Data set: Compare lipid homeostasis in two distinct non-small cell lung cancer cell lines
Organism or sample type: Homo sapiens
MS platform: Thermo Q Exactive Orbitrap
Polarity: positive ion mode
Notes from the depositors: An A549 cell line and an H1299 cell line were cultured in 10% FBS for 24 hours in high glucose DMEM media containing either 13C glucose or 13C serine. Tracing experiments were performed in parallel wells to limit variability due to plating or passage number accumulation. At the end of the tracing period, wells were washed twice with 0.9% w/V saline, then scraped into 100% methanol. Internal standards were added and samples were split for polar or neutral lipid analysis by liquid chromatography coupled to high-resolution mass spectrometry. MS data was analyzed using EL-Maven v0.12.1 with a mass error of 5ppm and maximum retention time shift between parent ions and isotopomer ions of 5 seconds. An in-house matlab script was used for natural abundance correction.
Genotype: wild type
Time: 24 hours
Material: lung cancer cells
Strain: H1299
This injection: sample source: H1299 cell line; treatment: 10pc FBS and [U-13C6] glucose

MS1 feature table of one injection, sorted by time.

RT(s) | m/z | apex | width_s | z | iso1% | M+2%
836 | 577.519 | 3.7e5 | 10 | - | - | -
836 | 982.761 | 3.6e5 | 5 | - | - | -
836 | 751.695 | 8.9e5 | 5 | 1 | 29 | -
836 | 795.680 | 5.5e5 | 6 | 1 | 69 | -
836 | 742.589 | 4.0e5 | 7 | - | - | -
836 | 591.535 | 3.8e5 | 4 | - | - | -
836 | 803.601 | 3.6e5 | 5 | - | - | -
837 | 782.628 | 2.8e6 | 7 | - | - | -
837 | 872.666 | 1.6e6 | 7 | - | - | -
837 | 764.560 | 1.1e6 | 7 | 1 | 49 | -
837 | 806.608 | 1.1e6 | 11 | - | - | -
837 | 736.582 | 9.7e5 | 6 | - | - | -
837 | 596.567 | 7.6e5 | 5 | 1 | 59 | -
837 | 767.571 | 7.4e5 | 2 | - | - | -
837 | 811.631 | 6.0e5 | 4 | - | - | -
837 | 804.605 | 5.1e5 | 4 | - | - | -
837 | 795.675 | 5.0e5 | 6 | 1 | 75 | -
837 | 826.606 | 4.1e5 | 6 | 1 | 82 | -
837 | 726.612 | 2.3e6 | 6 | - | - | -
837 | 874.673 | 1.8e6 | 6 | - | - | -
837 | 879.690 | 1.8e6 | 6 | 1 | 64 | 64
837 | 873.670 | 1.6e6 | 7 | - | - | -
837 | 823.596 | 1.6e6 | 5 | 1 | 42 | 52
837 | 790.560 | 8.9e5 | 23 | 1 | 52 | -
837 | 754.537 | 6.4e5 | 4 | 1 | 54 | -
837 | 805.609 | 4.5e5 | 5 | - | - | -
837 | 756.702 | 4.2e5 | 15 | - | - | -
838 | 875.676 | 2.3e6 | 6 | 1 | 88 | 104
838 | 715.587 | 2.1e6 | 6 | - | - | -
838 | 758.637 | 1.9e6 | 3 | 1 | 57 | 44
838 | 714.584 | 1.8e6 | 6 | - | - | -
838 | 750.611 | 1.2e6 | 3 | - | - | -
838 | 711.574 | 1.7e6 | 5 | - | - | -
838 | 717.594 | 1.6e6 | 6 | 1 | 63 | 57
838 | 708.563 | 9.5e5 | 5 | - | - | -
838 | 736.567 | 5.8e5 | 7 | - | - | -
838 | 835.672 | 5.7e5 | 5 | - | - | -
839 | 756.631 | 2.7e6 | 4 | - | - | -
839 | 870.659 | 2.3e6 | 7 | 1 | 70 | -
839 | 713.581 | 2.0e6 | 6 | - | - | -
839 | 753.621 | 1.9e6 | 4 | - | - | -
839 | 716.590 | 1.8e6 | 6 | - | - | -
839 | 712.577 | 1.6e6 | 6 | - | - | -
839 | 710.570 | 1.1e6 | 6 | - | - | -
839 | 709.567 | 1.0e6 | 6 | - | - | -
839 | 1220.348 | 8.3e5 | 6 | 1 | 103 | -
839 | 561.525 | 4.7e5 | 4 | 1 | 38 | -
839 | 1524.223 | 3.6e5 | 4 | 1 | 62 | -
839 | 559.518 | 3.3e5 | 3 | - | - | -
839 | 766.574 | 1.8e6 | 7 | - | - | -
839 | 884.615 | 7.5e5 | 6 | 1 | 46 | 38
839 | 887.623 | 5.2e5 | 6 | 1 | 59 | 104
839 | 558.514 | 4.2e5 | 5 | - | - | -
839 | 539.497 | 3.4e5 | 3 | - | - | -
839 | 574.535 | 3.0e5 | 6 | - | - | -
840 | 742.620 | 2.4e6 | 7 | - | - | -
840 | 743.625 | 2.2e6 | 6 | - | - | -
840 | 851.631 | 1.4e6 | 7 | - | - | -
840 | 1222.346 | 9.6e5 | 6 | 1 | 64 | 53
840 | 745.636 | 7.1e5 | 6 | 1 | 52 | -
840 | 705.614 | 6.5e5 | 7 | 1 | 55 | -
840 | 580.496 | 4.4e5 | 5 | 1 | 45 | -
840 | 802.576 | 4.3e5 | 5 | - | - | -
840 | 837.679 | 3.4e5 | 6 | - | - | -
840 | 820.621 | 1.1e6 | 9 | - | - | -
840 | 828.644 | 1.0e6 | 5 | - | - | -
840 | 759.584 | 9.6e5 | 4 | - | - | -
840 | 825.640 | 4.8e5 | 5 | 1 | 63 | -
841 | 783.573 | 1.2e6 | 7 | 1 | 28 | 45
841 | 774.543 | 1.1e6 | 5 | - | - | -
841 | 767.576 | 9.2e5 | 6 | - | - | -
841 | 728.606 | 3.8e5 | 7 | - | - | -
841 | 824.636 | 3.6e5 | 7 | - | - | -
841 | 845.610 | 3.1e5 | 6 | - | - | -
842 | 690.619 | 5.1e5 | 11 | 1 | 61 | -
843 | 572.489 | 5.1e5 | 6 | - | - | -
843 | 758.569 | 3.1e6 | 6 | 1 | 42 | -
843 | 813.660 | 2.0e6 | 6 | - | - | -
843 | 814.663 | 1.8e6 | 6 | - | - | -
843 | 811.654 | 1.5e6 | 7 | - | - | -
843 | 810.650 | 1.5e6 | 7 | - | - | -
843 | 777.710 | 1.3e6 | 5 | 1 | 37 | 33
843 | 1175.816 | 6.4e5 | 7 | 1 | 62 | -
843 | 605.316 | 5.7e5 | 5 | 1 | 37 | -
843 | 821.686 | 3.6e5 | 4 | - | - | -
843 | 707.571 | 3.4e5 | 3 | - | - | -
843 | 588.913 | 3.0e5 | 5 | - | - | -
844 | 815.666 | 1.8e6 | 7 | - | - | -
844 | 812.656 | 1.7e6 | 7 | - | - | -
844 | 816.670 | 1.6e6 | 6 | - | - | -
844 | 817.674 | 1.4e6 | 7 | 1 | 71 | 58
844 | 732.591 | 1.3e6 | 7 | 1 | 37 | -
844 | 780.603 | 6.6e5 | 4 | - | - | -
844 | 569.300 | 8.7e5 | 364 | - | - | -
844 | 870.601 | 5.8e5 | 6 | 1 | 58 | -
844 | 832.683 | 3.7e5 | 7 | - | - | -
844 | 701.410 | 3.1e5 | 4 | - | - | -
845 | 1108.773 | 1.1e6 | 6 | 1 | 66 | 28
845 | 915.659 | 9.2e5 | 10 | - | - | -
845 | 821.616 | 7.4e5 | 3 | - | - | -
845 | 784.617 | 7.3e5 | 6 | - | - | -
845 | 629.551 | 4.6e5 | 5 | 1 | 43 | -
845 | 806.570 | 4.5e5 | 4 | - | - | -
845 | 741.603 | 3.9e5 | 6 | - | - | -
845 | 972.735 | 3.2e5 | 9 | 1 | 82 | -
845 | 828.671 | 2.0e6 | 7 | - | - | -
845 | 829.673 | 1.8e6 | 6 | 1 | 51 | 53
845 | 798.542 | 1.7e6 | 5 | 1 | 47 | -
845 | 566.551 | 8.5e5 | 5 | 1 | 42 | -
845 | 912.649 | 7.3e5 | 11 | 1 | 70 | 91
846 | 685.436 | 2.2e6 | 5 | 1 | 48 | 12
846 | 731.570 | 1.8e6 | 6 | 1 | 47 | 43
846 | 773.616 | 1.5e6 | 5 | - | - | -
846 | 548.541 | 1.0e6 | 5 | 1 | 53 | -
846 | 1342.930 | 9.1e5 | 3 | 1 | 72 | 59
846 | 785.590 | 8.9e5 | 5 | - | - | -
846 | 607.392 | 8.1e5 | 5 | 1 | 48 | -
846 | 917.666 | 7.9e5 | 6 | 1 | 53 | 51
846 | 1157.866 | 6.3e5 | 6 | - | - | -
846 | 816.552 | 3.6e5 | 5 | - | - | -
846 | 784.653 | 3.6e5 | 3 | - | - | -
846 | 833.687 | 3.2e5 | 14 | - | - | -
846 | 809.666 | 1.5e6 | 6 | 1 | 64 | 97
846 | 807.659 | 1.2e6 | 6 | 1 | 68 | -
846 | 813.679 | 9.1e5 | 5 | 1 | 37 | -
846 | 916.663 | 6.0e5 | 7 | - | - | -
846 | 1162.884 | 5.9e5 | 5 | 1 | 66 | 77
846 | 801.556 | 5.3e5 | 10 | - | - | -
846 | 806.655 | 5.0e5 | 5 | - | - | -
846 | 1166.897 | 4.5e5 | 5 | 1 | 72 | 101
847 | 1152.850 | 1.9e6 | 6 | 1 | 62 | 64
847 | 800.634 | 1.3e6 | 3 | 1 | 72 | -
847 | 740.560 | 7.0e5 | 6 | 1 | 45 | -
847 | 1140.810 | 5.0e5 | 5 | 1 | 62 | -
847 | 992.986 | 4.4e5 | 29 | - | - | -
847 | 790.577 | 3.8e5 | 6 | - | - | -
847 | 720.555 | 2.1e6 | 5 | 1 | 46 | -
847 | 1156.863 | 1.2e6 | 5 | - | - | -
847 | 1146.830 | 1.1e6 | 5 | 1 | 59 | 51
847 | 1158.870 | 8.0e5 | 5 | 1 | 53 | 66
847 | 1156.772 | 6.7e5 | 5 | 1 | 70 | -
847 | 648.629 | 4.9e5 | 5 | 1 | 39 | -
847 | 805.651 | 4.8e5 | 5 | - | - | -
847 | 1151.846 | 4.4e5 | 5 | - | - | -
847 | 1174.833 | 3.3e5 | 4 | - | - | -
847 | 1150.843 | 3.2e5 | 3 | - | - | -
848 | 1116.778 | 6.7e5 | 6 | 1 | 67 | -
848 | 630.619 | 4.7e5 | 6 | - | - | -
848 | 577.573 | 4.2e5 | 4 | - | - | -
848 | 788.670 | 3.3e5 | 7 | - | - | -
848 | 1161.880 | 3.3e5 | 4 | - | - | -
848 | 782.570 | 2.5e6 | 6 | 1 | 55 | 25
848 | 624.237 | 6.0e5 | 5 | 1 | 42 | -
848 | 861.673 | 3.2e5 | 16 | - | - | -
849 | 782.670 | 2.7e6 | 6 | - | - | -
849 | 786.682 | 2.5e6 | 6 | - | - | -
849 | 824.617 | 2.0e6 | 6 | 1 | 49 | 18
849 | 888.649 | 1.2e6 | 8 | 1 | 61 | 71
849 | 734.607 | 8.0e5 | 7 | - | - | -
849 | 548.556 | 6.4e5 | 5 | 1 | 51 | -
849 | 545.546 | 5.6e5 | 7 | - | - | -
849 | 558.510 | 4.8e5 | 6 | - | - | -
849 | 1504.114 | 4.4e5 | 4 | 1 | 82 | -
849 | 583.594 | 3.7e5 | 5 | - | - | -
849 | 579.580 | 3.4e5 | 4 | - | - | -
849 | 785.654 | 3.1e6 | 12 | 1 | 53 | 27
849 | 769.625 | 2.7e6 | 6 | - | - | -
849 | 791.700 | 1.9e6 | 5 | 1 | 45 | 79
849 | 546.550 | 8.0e5 | 5 | 1 | 46 | -
849 | 536.516 | 6.7e5 | 5 | 1 | 54 | -
849 | 538.523 | 6.6e5 | 6 | 1 | 55 | -
849 | 540.529 | 4.9e5 | 6 | - | - | -
849 | 550.564 | 3.5e5 | 5 | - | - | -
849 | 533.506 | 3.0e5 | 4 | - | - | -
850 | 544.543 | 7.0e5 | 5 | - | - | -
850 | 542.536 | 5.8e5 | 5 | - | - | -
850 | 611.540 | 5.4e5 | 6 | 1 | 38 | -
850 | 534.509 | 5.2e5 | 5 | - | - | -
850 | 784.663 | 4.5e5 | 14 | - | - | -
850 | 541.533 | 4.2e5 | 5 | - | - | -
850 | 526.483 | 3.7e5 | 4 | - | - | -
850 | 532.503 | 3.4e5 | 4 | - | - | -
850 | 535.513 | 3.4e5 | 4 | - | - | -
850 | 787.687 | 3.0e6 | 6 | 1 | 67 | 88
850 | 523.472 | 1.3e6 | 5 | 1 | 38 | -
850 | 891.659 | 1.3e6 | 8 | 1 | 66 | -
850 | 800.558 | 9.0e5 | 5 | - | - | -
850 | 543.539 | 3.8e5 | 4 | - | - | -
851 | 785.600 | 1.0e6 | 5 | - | - | -
851 | 598.605 | 7.9e5 | 4 | - | - | -
851 | 797.720 | 7.1e5 | 6 | - | - | -
851 | 621.593 | 6.9e5 | 5 | 1 | 54 | -
851 | 816.590 | 6.6e5 | 5 | 1 | 67 | -
851 | 862.676 | 3.8e5 | 14 | - | - | -
851 | 859.668 | 3.4e5 | 16 | - | - | -
851 | 846.623 | 2.0e6 | 10 | 1 | 56 | 49
851 | 876.652 | 1.4e6 | 21 | - | - | -
851 | 580.594 | 1.0e6 | 4 | - | - | -
851 | 833.666 | 8.6e5 | 4 | - | - | -
851 | 802.577 | 7.3e5 | 6 | 1 | 37 | -
851 | 789.667 | 7.1e5 | 5 | - | - | -
851 | 837.678 | 4.8e5 | 4 | - | - | -
851 | 948.910 | 3.5e5 | 14 | - | - | -
852 | 850.635 | 1.7e6 | 14 | - | - | -
852 | 872.638 | 1.4e6 | 18 | 1 | 59 | 81
852 | 893.666 | 1.0e6 | 8 | 1 | 71 | 56
852 | 853.644 | 1.0e6 | 16 | 1 | 67 | 61
852 | 860.614 | 5.8e5 | 7 | 1 | 78 | -
852 | 856.655 | 5.6e5 | 14 | 1 | 67 | -
852 | 814.642 | 4.8e5 | 4 | - | - | -
852 | 842.606 | 4.3e5 | 4 | - | - | -
852 | 836.675 | 4.1e5 | 4 | - | - | -
852 | 941.675 | 3.6e5 | 6 | 1 | 64 | 102
852 | 855.690 | 3.0e6 | 6 | 1 | 53 | 52
852 | 532.440 | 1.1e6 | 4 | 1 | 39 | -
852 | 852.640 | 8.2e5 | 17 | - | - | -
853 | 848.666 | 2.7e6 | 6 | - | - | -
853 | 846.659 | 2.4e6 | 6 | - | - | -
853 | 515.413 | 1.7e6 | 5 | 1 | 30 | -
853 | 697.366 | 9.4e5 | 4 | 1 | 31 | -
853 | 849.634 | 6.4e5 | 14 | - | - | -
853 | 847.662 | 2.2e6 | 6 | - | - | -
853 | 777.639 | 1.1e6 | 7 | - | - | -
853 | 551.551 | 5.3e5 | 6 | - | - | -
853 | 609.593 | 3.8e5 | 5 | - | - | -
854 | 753.678 | 8.2e5 | 4 | 1 | 63 | 78
854 | 763.712 | 4.3e5 | 5 | 1 | 67 | -
854 | 885.682 | 3.6e5 | 6 | - | - | -
854 | 882.671 | 3.4e5 | 13 | - | - | -
854 | 831.650 | 3.2e5 | 6 | - | - | -
855 | 734.616 | 2.0e6 | 5 | 1 | 55 | -
855 | 878.658 | 1.0e6 | 20 | 1 | 76 | 52
855 | 808.664 | 8.8e5 | 5 | - | - | -
855 | 555.535 | 7.4e5 | 5 | 1 | 44 | -
855 | 751.672 | 6.8e5 | 4 | 1 | 60 | -
855 | 537.524 | 6.8e5 | 4 | - | - | -
855 | 766.637 | 5.2e5 | 7 | - | - | -
855 | 757.691 | 5.0e5 | 4 | 1 | 45 | 78
855 | 759.574 | 4.3e5 | 9 | - | - | -
855 | 750.668 | 4.1e5 | 5 | - | - | -
855 | 761.705 | 3.9e5 | 4 | - | - | -
855 | 883.674 | 3.6e5 | 13 | - | - | -
855 | 823.733 | 3.6e5 | 8 | - | - | -
855 | 763.628 | 2.3e6 | 6 | 1 | 52 | 49
855 | 1492.133 | 1.3e6 | 4 | 1 | 112 | 65
855 | 743.646 | 7.9e5 | 5 | 1 | 43 | 36
855 | 783.657 | 6.3e5 | 12 | - | - | -
855 | 767.640 | 5.9e5 | 7 | 1 | 74 | 82
855 | 740.635 | 5.7e5 | 5 | - | - | -
855 | 608.560 | 5.3e5 | 5 | - | - | -
855 | 858.664 | 5.0e5 | 15 | - | - | -
855 | 1541.204 | 3.4e5 | 4 | - | - | -
856 | 828.638 | 4.5e5 | 17 | - | - | -
856 | 765.718 | 3.2e5 | 5 | - | - | -
856 | 772.660 | 3.1e5 | 16 | - | - | -
856 | 804.590 | 2.3e6 | 7 | 1 | 47 | 33
856 | 821.727 | 1.1e6 | 7 | 1 | 40 | -
856 | 1548.228 | 5.1e5 | 4 | 1 | 122 | 79
856 | 1086.324 | 4.1e5 | 7 | 1 | 96 | 87
857 | 831.668 | 2.2e6 | 7 | - | - | -
857 | 832.671 | 2.0e6 | 6 | - | - | -
857 | 737.616 | 7.5e5 | 7 | - | - | -
857 | 1605.326 | 5.2e5 | 5 | 1 | 101 | 89
857 | 820.704 | 4.3e5 | 8 | - | - | -
857 | 860.670 | 3.8e5 | 19 | - | - | -
857 | 784.527 | 3.5e5 | 6 | - | - | -
857 | 1542.207 | 3.0e5 | 3 | 1 | 134 | -
857 | 599.575 | 1.5e6 | 7 | 1 | 48 | -
857 | 598.572 | 1.1e6 | 6 | - | - | -
857 | 611.615 | 8.3e5 | 5 | 1 | 41 | -
857 | 588.538 | 5.8e5 | 5 | - | - | -
857 | 771.624 | 5.4e5 | 21 | - | - | -
857 | 1545.216 | 3.9e5 | 3 | 1 | 94 | -
857 | 884.678 | 3.6e5 | 10 | - | - | -
858 | 841.701 | 1.9e6 | 7 | 1 | 37 | -
858 | 1576.227 | 1.8e6 | 5 | 1 | 98 | 96
858 | 840.698 | 1.8e6 | 7 | - | - | -
858 | 595.562 | 1.4e6 | 5 | - | - | -
858 | 846.638 | 1.2e6 | 7 | 1 | 58 | -
858 | 607.602 | 9.9e5 | 6 | 1 | 56 | -
858 | 1534.180 | 9.7e5 | 5 | 1 | 114 | 79
858 | 609.609 | 9.5e5 | 5 | 1 | 53 | -
858 | 605.595 | 7.1e5 | 6 | - | - | -
858 | 734.605 | 5.5e5 | 4 | 1 | 68 | -
858 | 881.668 | 5.3e5 | 14 | - | - | -
858 | 893.779 | 5.3e5 | 6 | - | - | -
858 | 589.542 | 4.4e5 | 4 | - | - | -
858 | 560.525 | 1.5e6 | 6 | - | - | -
858 | 594.559 | 9.4e5 | 5 | - | - | -
858 | 603.589 | 8.9e5 | 6 | 1 | 44 | -
858 | 559.521 | 8.3e5 | 6 | - | - | -
858 | 826.573 | 7.9e5 | 6 | 1 | 57 | -
858 | 593.555 | 6.6e5 | 7 | - | - | -
858 | 606.599 | 6.2e5 | 6 | - | - | -
858 | 818.625 | 6.0e5 | 6 | - | - | -
858 | 818.568 | 6.0e5 | 7 | 1 | 70 | -
858 | 554.505 | 5.6e5 | 4 | - | - | -
858 | 578.585 | 5.5e5 | 5 | - | - | -
858 | 806.618 | 4.3e5 | 5 | - | - | -
858 | 555.508 | 3.7e5 | 4 | - | - | -
858 | 591.548 | 3.5e5 | 6 | - | - | -
859 | 946.720 | 2.4e6 | 5 | 1 | 49 | 16
859 | 813.607 | 2.2e6 | 6 | - | - | -
859 | 562.532 | 1.9e6 | 6 | 1 | 57 | -
859 | 564.538 | 1.8e6 | 6 | - | - | -
859 | 597.569 | 1.8e6 | 6 | - | - | -
859 | 587.535 | 1.4e6 | 6 | - | - | -
859 | 561.528 | 1.2e6 | 5 | - | - | -
859 | 716.559 | 1.2e6 | 7 | 1 | 54 | -
859 | 574.572 | 1.1e6 | 6 | - | - | -
859 | 572.565 | 1.1e6 | 5 | - | - | -
859 | 596.565 | 1.0e6 | 6 | - | - | -
859 | 743.474 | 1.0e6 | 4 | 2 | 71 | -
859 | 877.655 | 9.4e5 | 18 | - | - | -
859 | 601.582 | 9.3e5 | 6 | - | - | -
859 | 815.615 | 9.1e5 | 4 | 1 | 73 | -
859 | 558.518 | 7.7e5 | 6 | - | - | -
859 | 808.624 | 7.4e5 | 8 | - | - | -
859 | 575.575 | 7.2e5 | 5 | - | - | -
859 | 569.555 | 6.5e5 | 6 | - | - | -
859 | 613.622 | 5.6e5 | 5 | - | - | -
859 | 819.628 | 5.4e5 | 6 | - | - | -
859 | 1602.315 | 5.2e5 | 5 | 1 | 98 | 83
859 | 557.515 | 5.2e5 | 5 | - | - | -
859 | 512.197 | 4.4e5 | 6 | - | - | -
859 | 592.552 | 4.4e5 | 6 | - | - | -
859 | 829.731 | 3.0e5 | 5 | - | - | -
859 | 766.575 | 1.3e6 | 6 | 1 | 61 | -
859 | 584.525 | 1.0e6 | 8 | 1 | 47 | -
859 | 568.552 | 9.3e5 | 6 | - | - | -
859 | 570.558 | 7.3e5 | 6 | - | - | -
859 | 573.568 | 7.0e5 | 6 | - | - | -
859 | 602.586 | 5.9e5 | 6 | - | - | -
859 | 571.562 | 5.4e5 | 6 | - | - | -
859 | 577.582 | 5.2e5 | 5 | - | - | -
859 | 821.704 | 3.8e5 | 5 | 1 | 62 | -
859 | 734.570 | 3.6e5 | 4 | - | - | -
859 | 827.722 | 3.6e5 | 12 | - | - | -
860 | 566.545 | 1.2e6 | 6 | 1 | 46 | -
860 | 552.498 | 1.2e6 | 6 | 1 | 42 | -
860 | 576.579 | 7.0e5 | 5 | - | - | -
860 | 823.710 | 5.4e5 | 7 | 1 | 48 | 103
860 | 958.761 | 4.7e5 | 5 | 1 | 97 | 108
860 | 556.511 | 4.5e5 | 5 | - | - | -
860 | 815.683 | 2.9e6 | 7 | 1 | 51 | 60
860 | 777.603 | 1.7e6 | 6 | - | - | -
860 | 565.542 | 7.8e5 | 6 | - | - | -
860 | 785.630 | 6.4e5 | 6 | 1 | 80 | 78
860 | 779.609 | 6.3e5 | 5 | 1 | 71 | -
860 | 952.741 | 5.3e5 | 6 | 1 | 50 | -
860 | 928.709 | 3.1e5 | 3 | - | - | -
861 | 549.488 | 1.3e6 | 9 | 1 | 36 | -
861 | 782.621 | 5.0e5 | 5 | - | - | -
861 | 783.623 | 4.2e5 | 5 | - | - | -
861 | 795.573 | 3.4e5 | 8 | - | - | -
861 | 1295.366 | 7.8e5 | 6 | 1 | 101 | 78
861 | 1602.242 | 4.3e5 | 4 | 1 | 72 | 102
861 | 785.608 | 3.0e5 | 3 | - | - | -
862 | 994.718 | 8.5e5 | 7 | - | - | -
862 | 778.605 | 7.7e5 | 6 | - | - | -
862 | 1294.365 | 5.5e5 | 6 | - | - | -
862 | 780.591 | 4.2e5 | 5 | - | - | -
862 | 863.704 | 3.1e5 | 6 | - | - | -
862 | 865.711 | 3.0e5 | 3 | - | - | -
862 | 988.790 | 2.4e6 | 6 | 1 | 55 | 65
862 | 978.756 | 1.9e6 | 6 | 1 | 50 | 37
862 | 998.823 | 1.2e6 | 6 | 1 | 53 | 69
862 | 841.723 | 1.0e6 | 7 | - | - | -
862 | 992.803 | 9.6e5 | 6 | - | - | -
862 | 845.737 | 7.0e5 | 7 | 1 | 46 | 44
862 | 630.619 | 6.7e5 | 5 | 1 | 62 | -
862 | 844.733 | 6.0e5 | 8 | - | - | -
862 | 648.630 | 5.3e5 | 5 | 1 | 34 | -
862 | 966.766 | 4.9e5 | 6 | 1 | 68 | 99
862 | 982.770 | 4.8e5 | 5 | - | - | -
862 | 1006.759 | 3.6e5 | 9 | - | - | -
862 | 783.602 | 3.6e5 | 5 | - | - | -
862 | 1339.885 | 3.3e5 | 6 | - | - | -
862 | 960.745 | 3.3e5 | 4 | - | - | -
863 | 853.669 | 1.9e6 | 7 | 1 | 55 | -
863 | 837.710 | 1.6e6 | 6 | - | - | -
863 | 852.666 | 1.3e6 | 7 | - | - | -
863 | 994.810 | 1.1e6 | 5 | 1 | 67 | 94
863 | 842.726 | 9.3e5 | 7 | - | - | -
863 | 983.773 | 5.4e5 | 5 | - | - | -
863 | 1122.789 | 4.0e5 | 6 | 1 | 69 | -
863 | 813.622 | 3.8e5 | 6 | - | - | -
863 | 773.667 | 3.8e5 | 4 | - | - | -
863 | 820.587 | 3.4e5 | 5 | - | - | -
863 | 848.653 | 2.3e6 | 7 | 1 | 60 | 56
863 | 670.445 | 1.8e6 | 6 | 2 | 78 | -
863 | 954.725 | 1.1e6 | 6 | 1 | 77 | -
863 | 661.440 | 7.9e5 | 6 | 2 | 95 | -
863 | 1002.837 | 5.6e5 | 5 | 1 | 43 | 52
863 | 680.480 | 5.3e5 | 7 | 1 | 56 | -
863 | 752.642 | 4.0e5 | 5 | - | - | -
863 | 679.476 | 3.2e5 | 5 | - | - | -
863 | 781.617 | 3.0e5 | 6 | - | - | -
864 | 987.786 | 1.4e6 | 6 | - | - | -
864 | 839.624 | 1.4e6 | 5 | 1 | 57 | 69
